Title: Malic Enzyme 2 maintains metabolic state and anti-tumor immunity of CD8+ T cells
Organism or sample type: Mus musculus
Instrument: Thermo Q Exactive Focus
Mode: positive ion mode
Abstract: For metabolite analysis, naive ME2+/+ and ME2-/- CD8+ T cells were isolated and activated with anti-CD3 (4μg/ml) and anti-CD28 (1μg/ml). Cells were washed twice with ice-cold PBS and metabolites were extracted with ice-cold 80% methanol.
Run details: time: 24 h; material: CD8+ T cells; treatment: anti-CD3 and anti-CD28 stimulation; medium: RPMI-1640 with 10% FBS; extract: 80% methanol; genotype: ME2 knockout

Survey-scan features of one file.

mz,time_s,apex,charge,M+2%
524.371,473,5.2e7,1,5
522.356,473,1.6e7,1,-
510.355,473,2.5e6,1,-
496.340,474,8.1e7,1,4
482.324,474,4.9e6,1,4
482.360,476,3.6e6,1,3
202.180,496,3.5e6,1,-
140.002,499,2.7e6,-,-
140.002,503,4.7e6,-,-
114.066,503,3.1e6,1,-
114.066,506,2.7e6,1,-
140.002,522,6.8e6,-,-
158.013,522,2.8e6,-,-
174.160,544,3.3e6,-,-
158.013,544,3.3e6,-,-
140.002,547,8.5e6,-,-
181.029,547,4.8e6,-,-
174.160,547,3.8e6,1,-
158.012,548,3.5e6,-,-
174.160,551,3.6e6,-,-
118.086,558,3.0e6,-,-
140.002,559,9.6e6,-,-
220.118,560,2.6e6,1,-
181.028,565,7.6e6,1,-
158.012,565,5.5e6,1,1
118.086,565,4.3e6,-,-
140.002,566,1.3e7,1,1
118.086,576,4.4e6,-,-
126.022,579,9.7e6,-,-
335.106,582,2.5e6,1,4
232.154,584,1.8e7,1,1
118.086,585,5.6e6,-,-
166.086,585,4.6e6,1,-
353.117,585,3.5e6,1,4
126.022,586,1.3e7,1,5
126.022,588,1.2e7,1,1
118.086,591,6.4e6,-,-
126.022,596,1.0e7,-,-
132.102,598,5.9e6,-,-
86.096,598,3.7e6,-,-
126.022,600,9.0e6,-,-
132.102,602,1.2e7,1,1
118.086,602,1.1e7,-,-
86.096,602,5.9e6,1,-
181.028,603,2.6e6,-,-
86.096,604,6.0e6,1,-
118.086,605,1.2e7,-,-
86.096,607,5.2e6,-,-
132.102,613,5.9e6,-,-
86.096,613,3.1e6,-,-
126.022,617,6.7e6,-,-
104.992,621,2.9e6,-,-
140.002,623,7.0e6,-,-
181.028,624,3.6e6,-,-
158.012,624,2.6e6,-,-
104.992,625,3.5e6,-,-
118.086,626,1.7e7,-,-
86.096,628,4.3e6,-,-
86.096,630,5.3e6,1,-
104.992,630,4.0e6,-,-
181.028,635,6.1e6,-,-
218.139,638,5.6e6,1,-
104.992,641,4.9e6,-,-
140.002,642,1.3e7,-,-
118.086,644,2.1e7,-,-
181.028,644,9.0e6,-,-
104.992,644,6.0e6,-,-
140.002,649,1.7e7,1,1
181.028,649,9.8e6,1,1
158.012,649,7.1e6,-,-
262.981,649,3.8e6,1,1
180.978,649,3.2e6,1,-
98.975,649,2.8e6,-,-
165.051,649,2.4e6,1,17
126.022,652,1.3e7,1,5
140.068,653,1.2e7,-,-
118.086,654,1.0e8,1,-
126.022,654,1.4e7,1,5
118.086,656,1.1e8,1,-
140.068,656,1.5e7,1,-
119.090,656,6.1e6,1,-
104.992,659,5.1e6,-,-
104.992,661,5.4e6,1,-
140.002,665,1.4e7,-,-
158.012,665,5.7e6,-,-
140.002,668,1.4e7,-,-
104.992,674,5.5e6,-,-
180.978,674,2.8e6,1,-
98.975,674,2.4e6,-,-
126.022,676,1.1e7,-,-
158.013,677,6.2e6,-,-
104.107,677,2.4e6,-,-
181.028,680,8.5e6,-,-
104.107,682,7.4e7,-,-
181.028,683,8.1e6,1,-
126.022,684,2.5e7,-,-
104.107,690,1.2e8,1,-
126.022,691,2.6e7,-,-
140.002,691,1.5e7,-,-
181.028,691,8.6e6,1,-
158.012,691,6.2e6,1,1
98.975,691,2.6e6,-,-
104.107,693,1.2e8,1,-
126.022,698,3.5e7,1,5
193.118,699,1.2e7,1,-
148.004,699,4.0e6,1,-
169.986,700,3.7e6,-,-
126.022,700,3.5e7,1,5
116.071,700,4.3e6,-,-
199.119,702,6.7e6,1,1
158.012,703,2.7e6,-,-
221.101,703,2.6e6,1,-
72.081,703,2.5e6,1,-
118.086,704,3.0e6,1,-
204.123,706,2.5e7,-,-
203.053,706,5.9e6,-,-
126.022,708,1.1e7,-,-
158.012,710,2.7e6,-,-
122.081,711,4.9e6,-,-
204.123,712,1.4e8,1,1
181.028,712,4.0e6,-,-
104.992,712,2.8e6,-,-
116.071,713,1.1e7,-,-
122.081,717,2.1e7,-,-
104.107,718,7.0e6,-,-
205.068,719,9.5e6,-,-
116.071,720,1.1e7,-,-
241.155,721,2.7e6,1,-
158.012,721,2.6e6,-,-
122.081,723,4.1e7,1,-
104.071,724,5.9e6,-,-
122.081,725,1.2e8,-,-
144.063,728,3.4e6,1,-
122.081,729,1.1e8,1,1
104.071,729,1.1e7,1,-
123.084,729,5.3e6,1,-
116.071,734,3.4e7,-,-
383.116,734,3.6e6,-,-
203.053,735,2.0e7,-,-
70.065,737,3.3e6,1,-
117.074,737,2.5e6,1,-
116.071,740,4.5e7,-,-
240.095,743,9.3e6,1,1
248.149,743,4.4e6,1,-
122.081,749,5.8e6,-,-
140.002,756,6.3e6,-,-
140.002,766,6.9e6,-,-
140.002,770,6.6e6,-,-
74.097,770,2.6e6,-,-
140.002,776,7.5e6,-,-
160.108,776,3.0e6,1,-
74.096,779,3.0e6,-,-
148.061,787,5.6e6,-,-
74.096,787,3.3e6,-,-
132.077,793,2.6e6,-,-
308.091,798,1.8e7,1,-
330.073,798,5.3e6,-,-
132.077,798,3.1e6,-,-
140.002,799,9.6e6,-,-
132.066,804,7.7e6,-,-
106.086,804,2.6e6,-,-
158.013,805,2.7e6,-,-
132.077,806,1.2e7,-,-
140.002,808,1.2e7,-,-
132.066,808,9.8e6,1,1
132.077,810,4.2e7,-,-
106.086,810,3.6e6,-,-
181.028,813,5.4e6,-,-
158.013,813,3.6e6,-,-
106.086,814,5.2e6,-,-
162.112,818,2.2e8,1,1
163.116,818,1.7e7,1,-
103.039,818,5.5e6,1,-
140.002,819,1.7e7,-,-
181.028,819,6.3e6,1,-
148.060,819,4.5e6,-,-
158.012,819,4.4e6,-,-
98.975,820,2.7e6,-,-
169.058,824,4.8e6,-,-
140.002,828,1.6e7,-,-
90.055,828,4.6e6,-,-
76.039,828,3.5e6,1,-
140.002,832,1.7e7,1,-
217.130,832,2.9e6,1,-
169.058,833,9.5e6,1,-
74.096,833,3.6e6,-,-
191.040,833,2.6e6,-,-
147.076,834,4.7e7,-,-
84.044,834,1.6e7,-,-
148.060,836,9.2e7,1,1
130.050,836,4.9e7,1,1
229.155,836,4.7e6,1,-
352.055,836,2.6e6,1,-
86.060,836,2.5e6,-,-
308.091,837,1.4e8,1,4
330.073,837,2.2e7,1,5
104.071,837,7.1e6,1,-
87.044,837,3.1e6,-,-
346.047,838,2.0e7,1,8
133.061,838,7.1e6,1,-
185.032,838,4.4e6,1,-
368.029,838,3.1e6,1,-
384.003,840,2.7e6,-,-
88.039,842,5.9e6,1,-
116.034,842,4.5e6,1,-
134.045,844,3.1e7,-,-
146.118,844,2.2e7,1,-
193.983,844,4.4e6,-,-
241.155,844,3.5e6,1,-
380.950,844,2.6e6,1,24
209.956,845,9.4e6,1,-
258.110,846,5.6e7,1,1
296.066,846,4.3e7,1,8
136.940,846,2.2e7,-,-
280.092,846,3.5e6,-,-
247.912,848,3.9e6,1,21
158.012,848,3.0e6,-,-
160.133,851,2.7e7,1,-
306.075,851,4.3e6,1,-
216.063,851,4.1e6,-,-
361.058,851,4.1e6,1,9
254.019,851,3.2e6,-,-
158.165,851,2.7e6,-,-
94.930,852,1.9e7,-,-
608.089,852,2.9e6,1,-
646.045,852,2.9e6,1,-
212.842,856,1.3e7,-,-
174.886,856,4.1e6,-,-
268.809,856,3.3e6,-,-
214.840,856,2.5e6,-,-
136.940,857,7.8e7,1,-
94.930,857,2.6e7,-,-
236.915,859,6.9e6,-,-
294.929,859,4.3e6,1,-
392.906,859,2.7e6,-,-
176.875,860,9.5e7,1,21
234.917,860,3.2e7,-,-
332.894,860,1.4e7,-,-
138.938,860,1.3e7,1,4
96.928,860,4.6e6,-,-
290.884,860,4.5e6,-,-
218.943,860,4.4e6,-,-
334.892,860,3.9e6,1,-
314.787,860,3.6e6,-,-
316.920,860,3.2e6,-,-
122.924,860,2.8e6,-,-
160.901,861,6.5e6,-,-
605.018,861,2.6e6,1,-
136.940,863,5.0e7,-,-
356.076,863,2.6e6,-,-
664.117,864,1.3e7,1,-
702.073,864,5.0e6,1,9
340.081,866,6.8e6,1,4
158.012,866,3.2e6,-,-
378.037,866,2.8e6,-,-
74.096,867,3.0e6,-,-
447.067,869,4.3e6,-,-
322.070,869,3.4e6,-,-
196.878,869,2.8e6,-,-
324.059,869,2.8e6,1,-
174.896,869,2.6e6,-,-
142.948,870,1.7e7,-,-
158.922,870,6.4e6,-,-
278.881,873,9.1e6,-,-
398.839,873,5.9e6,-,-
120.966,873,4.6e6,-,-
300.863,873,3.5e6,-,-
518.799,873,2.6e6,-,-
240.925,874,1.7e7,-,-
180.904,874,9.2e6,-,-
360.884,874,6.2e6,-,-
338.902,874,4.1e6,-,-
458.860,874,3.4e6,-,-
142.948,875,1.1e8,-,-
262.907,875,1.0e8,-,-
104.992,875,9.4e7,-,-
382.866,875,5.5e7,-,-
502.824,875,2.1e7,-,-
622.783,875,1.1e7,-,-
600.801,875,7.6e6,-,-
480.842,875,6.7e6,-,-
244.896,875,6.7e6,-,-
644.766,875,5.7e6,-,-
742.742,875,5.5e6,1,4
428.036,875,3.4e6,-,-
450.018,875,3.1e6,1,-
862.701,875,2.7e6,-,-
284.889,876,5.2e7,-,-
404.847,876,2.7e7,-,-
426.829,876,1.7e7,-,-
524.806,876,1.0e7,-,-
546.788,876,7.5e6,-,-
568.770,876,4.3e6,-,-
764.724,876,3.3e6,-,-
666.747,876,3.1e6,-,-
164.930,877,1.5e8,-,-
306.871,877,2.9e7,-,-
388.874,877,1.8e7,-,-
366.892,877,1.2e7,-,-
448.811,877,1.0e7,-,-
328.853,877,9.6e6,-,-
635.141,877,5.3e6,1,-
657.123,877,4.4e6,-,-
470.793,877,4.2e6,-,-
613.159,877,4.1e6,1,11
530.814,877,3.5e6,-,-
590.752,877,3.4e6,-,-
679.105,877,3.3e6,-,-
508.832,877,2.6e6,-,-
288.860,877,2.6e6,-,-
226.904,879,8.2e6,-,-
410.856,879,7.6e6,-,-
246.933,880,5.4e7,-,-
470.877,880,9.2e6,-,-
204.922,880,2.8e6,-,-
268.915,881,5.4e7,-,-
350.918,881,5.3e7,-,-
328.936,881,2.8e7,-,-
186.912,881,2.3e7,-,-
308.907,881,8.2e6,-,-
552.880,881,5.8e6,-,-
390.910,881,5.5e6,-,-
492.859,881,5.4e6,-,-
516.903,881,4.3e6,-,-
456.882,881,4.3e6,-,-
434.900,881,3.6e6,-,-
221.988,881,3.3e6,-,-
574.862,881,3.0e6,-,-
538.885,881,2.9e6,-,-
202.969,881,2.7e6,-,-
185.990,882,2.4e7,-,-
432.921,882,1.7e7,-,-
492.942,882,1.5e7,-,-
410.939,882,8.6e6,-,-
349.913,882,4.1e6,-,-
634.883,882,3.6e6,-,-
336.902,882,2.6e6,-,-
104.990,882,2.4e6,-,-
164.008,883,1.4e7,-,-
327.931,883,7.5e6,-,-
305.949,883,6.7e6,-,-
142.026,883,5.7e6,-,-
431.916,883,4.2e6,-,-
513.919,883,3.2e6,-,-
124.937,883,3.0e6,-,-
269.008,883,2.8e6,-,-
453.898,883,2.4e6,-,-
207.972,884,3.6e7,-,-
289.975,884,1.7e7,-,-
371.978,884,1.4e7,-,-
453.981,884,9.8e6,-,-
535.985,884,6.8e6,-,-
329.968,884,5.1e6,-,-
699.991,884,4.0e6,-,-
366.975,884,2.6e6,-,-
247.964,884,2.5e6,-,-
104.992,886,3.6e8,-,-
617.988,886,5.7e6,-,-
554.917,886,4.7e6,-,-
268.989,886,4.7e6,-,-
411.971,886,4.0e6,-,-
472.913,886,4.0e6,-,-
620.889,886,3.2e6,-,-
702.892,886,2.8e6,-,-
781.993,886,2.7e6,-,-
680.910,886,2.5e6,-,-
641.949,886,2.5e6,-,-
559.946,886,2.4e6,-,-
514.924,888,1.5e7,-,-
760.934,888,7.2e6,-,-
497.925,888,3.8e6,-,-
784.895,888,2.9e6,-,-
456.924,888,2.7e6,-,-
596.927,889,1.8e7,1,-
574.945,889,9.9e6,-,-
661.932,889,4.8e6,-,-
620.930,889,4.6e6,-,-
702.934,889,4.5e6,-,-
772.956,889,3.9e6,-,-
442.950,889,3.9e6,-,-
784.939,889,3.7e6,-,-
609.451,889,3.2e6,-,-
104.992,890,3.8e8,-,-
444.943,890,5.8e6,-,-
731.954,890,5.8e6,-,-
426.988,890,4.5e6,-,-
269.006,890,4.2e6,-,-
636.920,890,3.8e6,-,-
656.949,890,3.7e6,-,-
538.927,890,3.5e6,-,-
551.967,890,3.4e6,-,-
529.985,890,3.2e6,-,-
579.929,890,3.0e6,-,-
278.944,890,3.0e6,-,-
104.992,891,3.8e8,-,-
678.931,891,1.4e7,-,-
514.967,891,1.0e7,-,-
485.945,891,9.0e6,-,-
608.950,891,8.4e6,-,-
344.984,891,7.9e6,-,-
